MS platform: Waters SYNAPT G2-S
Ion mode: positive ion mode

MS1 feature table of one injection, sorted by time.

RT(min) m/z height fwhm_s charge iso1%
15.62 591.372 2.9e2 2 - -
15.62 390.215 2.7e2 2 - -
15.62 273.062 2.6e2 6 - -
15.62 619.374 3.8e2 5 1 44
15.62 337.230 3.3e2 1 - -
15.62 372.756 2.9e2 4 - -
15.62 294.669 2.8e2 2 - -
15.63 295.695 2.8e2 2 - -
15.64 350.715 2.5e2 3 - -
15.64 507.323 2.4e2 13 - -
15.64 246.068 4.7e2 1 - -
15.65 373.257 2.8e2 2 - -
15.65 519.325 3.2e2 1 - -
15.65 427.330 2.5e2 4 - -
15.65 295.189 2.5e2 2 - -
15.66 518.305 3.3e2 2 - -
15.67 254.166 3.7e2 3 - -
15.67 331.209 3.2e2 6 - -
15.67 374.754 2.9e2 2 - -
15.67 501.282 2.4e2 2 - -
15.67 383.294 4.0e2 3 - -
15.67 531.325 2.8e2 5 - -
15.67 466.267 2.6e2 7 - -
15.67 475.247 2.4e2 8 - -
15.68 611.348 3.1e2 2 - -
15.70 379.271 2.7e2 7 - -
15.70 295.195 3.3e2 6 - -
15.70 295.221 2.5e2 6 - -
15.73 519.319 3.4e2 7 - -
15.73 507.269 3.4e2 3 - -
15.73 635.392 3.1e2 4 - -
15.74 532.311 3.7e2 3 - -
15.74 295.198 3.1e2 4 - -
15.74 291.174 2.5e2 13 - -
15.74 352.200 2.4e2 4 - -
15.75 501.284 2.6e2 3 - -
15.75 552.318 4.8e2 4 - -
15.75 544.302 3.3e2 3 1 41
15.76 427.328 3.4e2 2 - -
15.76 254.164 2.9e2 7 - -
15.76 407.221 4.0e2 4 - -
15.76 158.013 3.8e2 3 - -
15.76 470.268 2.8e2 4 - -
15.77 373.255 4.4e2 1 - -
15.77 562.316 2.6e2 8 - -
15.77 246.068 3.5e2 7 - -
15.77 611.348 3.0e2 2 - -
15.77 408.264 2.6e2 1 - -
15.78 549.332 3.7e2 7 - -
15.78 171.151 2.7e2 1 - -
15.78 569.330 2.4e2 1 - -
15.78 279.094 4.0e2 1 - -
15.78 479.269 3.6e2 1 1 35
15.78 532.304 3.1e2 4 1 55
15.78 389.221 2.6e2 2 - -
15.79 260.165 3.2e2 2 - -
15.79 370.291 3.5e2 5 - -
15.79 295.192 2.9e2 5 - -
15.79 552.312 2.5e2 3 - -
15.79 566.336 2.5e2 4 - -
15.79 408.259 3.3e2 3 - -
15.79 479.283 3.0e2 9 - -
15.79 418.236 2.7e2 2 - -
15.80 403.262 3.1e2 4 - -
15.80 310.692 2.5e2 5 - -
15.81 434.255 4.8e2 10 1 35
15.81 434.260 3.5e2 3 - -
15.81 501.288 3.0e2 1 - -
15.82 295.223 2.6e2 7 - -
15.82 388.715 3.1e2 4 - -
15.82 492.311 4.9e2 1 - -
15.82 338.970 2.9e2 1 - -
15.83 339.228 3.6e2 4 - -
15.83 427.330 2.9e2 1 - -
15.83 294.668 2.7e2 3 - -
15.83 351.223 2.5e2 4 - -
15.84 569.337 4.6e2 3 - -
15.84 318.200 4.3e2 4 - -
15.84 435.250 3.1e2 3 - -
15.86 370.289 2.9e2 6 - -
15.87 434.252 3.7e2 5 - -
15.87 567.325 2.5e2 4 - -
15.88 589.382 3.8e2 3 - -
15.88 507.253 3.8e2 8 - -
15.88 296.694 2.8e2 4 - -
15.88 372.756 3.9e2 3 - -
15.88 519.323 3.4e2 6 1 39
15.88 383.291 2.7e2 4 - -
15.88 479.266 2.4e2 2 - -
15.88 158.013 4.0e2 6 - -
15.89 473.327 2.9e2 1 - -
15.89 566.331 4.2e2 2 - -
15.89 374.261 2.5e2 3 - -
15.89 569.332 4.0e2 2 - -
15.89 403.261 3.3e2 3 - -
15.90 395.763 3.7e2 3 - -
15.90 495.355 2.6e2 3 - -
15.90 332.230 4.0e2 2 - -
15.90 388.254 3.8e2 2 2 35
15.91 434.234 3.3e2 5 - -
